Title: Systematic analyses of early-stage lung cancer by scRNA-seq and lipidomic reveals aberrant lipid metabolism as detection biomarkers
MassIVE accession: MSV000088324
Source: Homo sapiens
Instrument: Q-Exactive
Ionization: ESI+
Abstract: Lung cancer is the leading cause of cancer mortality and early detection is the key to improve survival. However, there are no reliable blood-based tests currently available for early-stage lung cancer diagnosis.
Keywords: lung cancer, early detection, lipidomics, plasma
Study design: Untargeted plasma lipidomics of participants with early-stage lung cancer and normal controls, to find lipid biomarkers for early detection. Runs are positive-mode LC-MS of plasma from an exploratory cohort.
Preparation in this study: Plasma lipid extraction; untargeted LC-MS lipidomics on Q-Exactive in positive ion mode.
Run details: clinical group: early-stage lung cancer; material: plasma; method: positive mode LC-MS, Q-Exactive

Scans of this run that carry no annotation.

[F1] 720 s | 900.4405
strong (>30%): 184.0738
medium (5-30%): 86.0972 125.0002 185.0775 900.4362
weak (<5%): 91.9293

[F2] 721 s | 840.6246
strong (>30%): 184.0737
medium (5-30%): 86.0972 125.0002 782.5713
weak (<5%): 60.0816 185.0776 783.5716

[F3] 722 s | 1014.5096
strong (>30%): 184.0737
medium (5-30%): 86.0972 125.0002 185.0770 1014.5137
weak (<5%): 71.0737 98.9849 104.1075 978.5369

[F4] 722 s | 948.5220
strong (>30%): 184.0737
medium (5-30%): 86.0972 125.0002 185.0774 948.5167
weak (<5%): 71.0737 91.9326 912.5413

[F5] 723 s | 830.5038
strong (>30%): 184.0737
medium (5-30%): 86.0972 125.0002 146.9820 185.0774 646.4880 770.4819
weak (<5%): 60.0817 67.0550 71.0738 87.1004 91.0549 647.4948 771.4862

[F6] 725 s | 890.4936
strong (>30%): 184.0737
medium (5-30%): 86.0971 125.0002 185.0773
weak (<5%): 71.0738 84.9118 104.1076 832.5733

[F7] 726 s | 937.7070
strong (>30%): 184.0737
medium (5-30%): 86.0972 125.0002 132.9052 806.5704 807.5726
weak (<5%): 91.9289 185.0771

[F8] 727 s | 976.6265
strong (>30%): 184.0736
medium (5-30%): 86.0971 125.0001 918.5757 919.5795
weak (<5%): 71.0738 91.9311 185.0776

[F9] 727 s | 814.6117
strong (>30%): 184.0737
medium (5-30%): 86.0971 125.0002 756.5546
weak (<5%): 60.0818 71.0736 91.9330 185.0771 757.5549

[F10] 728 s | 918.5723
strong (>30%): 184.0736
medium (5-30%): 86.0971 125.0002 918.5763
weak (<5%): 185.0773

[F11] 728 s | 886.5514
strong (>30%): 184.0737
medium (5-30%): 86.0972 125.0002 828.5020
weak (<5%): 185.0773 827.5750 829.5073 886.5464

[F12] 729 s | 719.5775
strong (>30%): 184.0737
medium (5-30%): 86.0972 91.9309 125.0001 719.5698
weak (<5%): 60.0817 185.0764 198.0894

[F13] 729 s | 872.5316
strong (>30%): 184.0736
medium (5-30%): 86.0971 124.9999 283.2637 872.5278
weak (<5%): 146.9827 185.0765

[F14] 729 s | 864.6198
strong (>30%): 184.0736
medium (5-30%): 86.0971 125.0001 806.5702
weak (<5%): 60.0816 185.0771 807.5731

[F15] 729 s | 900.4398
strong (>30%): 184.0736
medium (5-30%): 86.0971 125.0002 900.4426
weak (<5%): 185.0771

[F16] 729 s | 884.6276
strong (>30%): 184.0736
medium (5-30%): 86.0971 125.0002 826.5723 827.5748
weak (<5%): 185.0770

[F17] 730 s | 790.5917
strong (>30%): 184.0737
medium (5-30%): 86.0972 125.0001
weak (<5%): 60.0816 185.0767 758.5714

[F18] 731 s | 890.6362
strong (>30%): 184.0735
medium (5-30%): 86.0971 125.0001 832.5908
weak (<5%): 185.0772 833.5928

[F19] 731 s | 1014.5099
strong (>30%): 184.0736
medium (5-30%): 86.0971 125.0002 1014.5147
weak (<5%): 185.0773 978.5332

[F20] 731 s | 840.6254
strong (>30%): 184.0737
medium (5-30%): 86.0972 125.0002 782.5704
weak (<5%): 60.0817 81.0707 95.0861 185.0774 475.1970 783.5726

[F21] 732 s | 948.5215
strong (>30%): 184.0737
medium (5-30%): 86.0972 125.0002 185.0772 948.5223
weak (<5%): 71.0738

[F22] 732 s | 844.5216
strong (>30%): 86.0972 184.0737 264.2689
medium (5-30%): 125.0004 162.9563 185.0766 252.2693 282.2805 785.4510
weak (<5%): 60.0816 81.0709 91.9282 91.9344 93.0704 95.0861 198.0895 265.2724 502.4993

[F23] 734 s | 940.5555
strong (>30%): 86.0972 184.0736 685.5355 940.5616
medium (5-30%): 91.9328 125.0004 146.9819 185.0777 671.5225 686.5480 881.4963 882.4965
weak (<5%): 67.0548 71.0738 145.1133 434.1933 487.3085 581.4887

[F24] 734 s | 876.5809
strong (>30%): 184.0737
medium (5-30%): 86.0971 125.0002
weak (<5%): 91.9302 185.0775 784.5797 808.5867 876.5742

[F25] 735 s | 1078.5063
strong (>30%): 86.0972 184.0738
medium (5-30%): 91.9303 125.0005 146.9821 542.4916 543.4962 666.4839 667.4883 725.5579 726.5616 727.5610 1078.5023
weak (<5%): 98.9847 544.4974

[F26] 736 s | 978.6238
strong (>30%): 184.0737
medium (5-30%): 86.0972 125.0002 185.0772 919.5784 920.5760 921.5798
weak (<5%): 91.9332 98.9849 104.1076

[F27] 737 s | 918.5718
strong (>30%): 184.0736
medium (5-30%): 86.0972 125.0002 918.5776
weak (<5%): 104.1075 185.0772

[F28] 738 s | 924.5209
strong (>30%): 184.0737
medium (5-30%): 86.0972 125.0002 185.0774 924.5258
weak (<5%): 71.0738

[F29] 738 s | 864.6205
strong (>30%): 184.0737
medium (5-30%): 86.0972 125.0002 806.5710
weak (<5%): 60.0817 91.9314 185.0766 603.5354 604.5406 807.5764

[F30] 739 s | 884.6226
strong (>30%): 184.0737
medium (5-30%): 86.0972 125.0003 826.5740 827.5776
weak (<5%): 185.0777 283.0203

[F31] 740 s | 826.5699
strong (>30%): 184.0737
medium (5-30%): 86.0972 125.0002 826.5736
weak (<5%): 60.0817 185.0773

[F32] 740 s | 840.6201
strong (>30%): 184.0737
medium (5-30%): 86.0972 125.0003 782.5707 783.5737
weak (<5%): 60.0817 185.0773

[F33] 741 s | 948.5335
strong (>30%): 184.0736
medium (5-30%): 86.0971 125.0001 948.5365
weak (<5%): 185.0774

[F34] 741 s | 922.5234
strong (>30%): 184.0736
medium (5-30%): 86.0971 125.0002 922.5274
weak (<5%): 185.0772

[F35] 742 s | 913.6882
strong (>30%): 184.0737
medium (5-30%): 86.0972 125.0002 782.5705 783.5734
weak (<5%): 185.0775

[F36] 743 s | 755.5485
strong (>30%): 184.0736
medium (5-30%): 86.0971 125.0002 737.5365
weak (<5%): 60.0817 104.1076 146.9821 185.0773 738.5413 755.5399

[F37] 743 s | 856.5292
strong (>30%): 184.0736
medium (5-30%): 86.0971 125.0002 185.0772
weak (<5%): 60.0817 784.5870 856.5413

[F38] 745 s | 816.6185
strong (>30%): 184.0736
medium (5-30%): 86.0971 125.0002 758.5703 759.5735
weak (<5%): 60.0817 185.0772

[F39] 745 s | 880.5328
strong (>30%): 184.0737
medium (5-30%): 86.0972 125.0002 185.0773
weak (<5%): 91.9305 146.9820 806.5622 808.5837 809.5928 880.5262

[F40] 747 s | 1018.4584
strong (>30%): 184.0736
medium (5-30%): 86.0971 125.0003 185.0777
weak (<5%): 91.9296 982.4745

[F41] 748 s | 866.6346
strong (>30%): 184.0737
medium (5-30%): 86.0971 125.0002 808.5853 809.5908
weak (<5%): 60.0816 185.0772

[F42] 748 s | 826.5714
strong (>30%): 184.0737
medium (5-30%): 86.0971 125.0001 826.5730
weak (<5%): 60.0817 185.0775

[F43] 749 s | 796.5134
strong (>30%): 86.0971 184.0737
medium (5-30%): 125.0002 162.9560 198.0895 737.4526 796.5201
weak (<5%): 60.0816 139.0160 185.0773

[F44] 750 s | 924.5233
strong (>30%): 184.0737
medium (5-30%): 86.0972 125.0002 185.0772 924.5248

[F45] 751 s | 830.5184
strong (>30%): 184.0735
medium (5-30%): 86.0971 125.0001 830.5242
weak (<5%): 60.0816 185.0773

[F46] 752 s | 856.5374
strong (>30%): 184.0736
medium (5-30%): 86.0971 125.0002 784.5857
weak (<5%): 60.0817 185.0773 785.5895 820.5621 856.5384

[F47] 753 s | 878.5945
strong (>30%): 184.0736
medium (5-30%): 86.0972 125.0002 185.0775 878.6053

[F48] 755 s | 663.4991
strong (>30%): 136.0620
medium (5-30%): 91.9305 137.0658 495.2646
weak (<5%): 57.0708 73.0292 81.0710 95.8865 170.1374 239.1457 265.2830 327.0784 356.1319 383.1455 439.2025 551.3280 607.3921 663.5000

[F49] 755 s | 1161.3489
strong (>30%): 86.0971 184.0736
medium (5-30%): 125.0003 146.9821 185.0772 597.4847 758.5699 780.5517 781.5548 782.5656 784.5750 806.5630
weak (<5%): 81.0707 95.0863 598.4881 623.4996 759.5678 807.5639

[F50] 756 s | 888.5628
strong (>30%): 184.0737
medium (5-30%): 86.0971 125.0002 830.5230
weak (<5%): 91.9326 104.1075 185.0771 758.5692 831.5275

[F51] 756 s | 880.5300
strong (>30%): 184.0737
medium (5-30%): 86.0972 125.0002 185.0772 880.5366
weak (<5%): 739.4586

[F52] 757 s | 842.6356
strong (>30%): 184.0736
medium (5-30%): 86.0972 125.0002 784.5859
weak (<5%): 60.0817 185.0772 785.5895

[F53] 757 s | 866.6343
strong (>30%): 184.0736
medium (5-30%): 86.0971 125.0001 808.5860 809.5888
weak (<5%): 60.0816 185.0772

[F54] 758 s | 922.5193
strong (>30%): 184.0736
medium (5-30%): 86.0971 125.0002 922.5258
weak (<5%): 185.0769

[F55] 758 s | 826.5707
strong (>30%): 184.0737
medium (5-30%): 86.0972 125.0001 185.0773 826.5733
weak (<5%): 60.0817

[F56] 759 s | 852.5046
strong (>30%): 184.0737
medium (5-30%): 86.0972 125.0002 146.9821
weak (<5%): 60.0816 91.9303 185.0771 597.4869 793.4282

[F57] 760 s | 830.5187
strong (>30%): 184.0736
medium (5-30%): 86.0971 125.0001 830.5245
weak (<5%): 60.0816 185.0774

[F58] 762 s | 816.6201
strong (>30%): 184.0736
medium (5-30%): 86.0972 125.0002 758.5704 759.5751
weak (<5%): 60.0816 185.0773

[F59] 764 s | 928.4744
strong (>30%): 184.0736
medium (5-30%): 86.0971 125.0001 185.0774 928.4733

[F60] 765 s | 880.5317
strong (>30%): 184.0737
medium (5-30%): 86.0972 125.0003 880.5251
weak (<5%): 146.9821 185.0775 822.6000
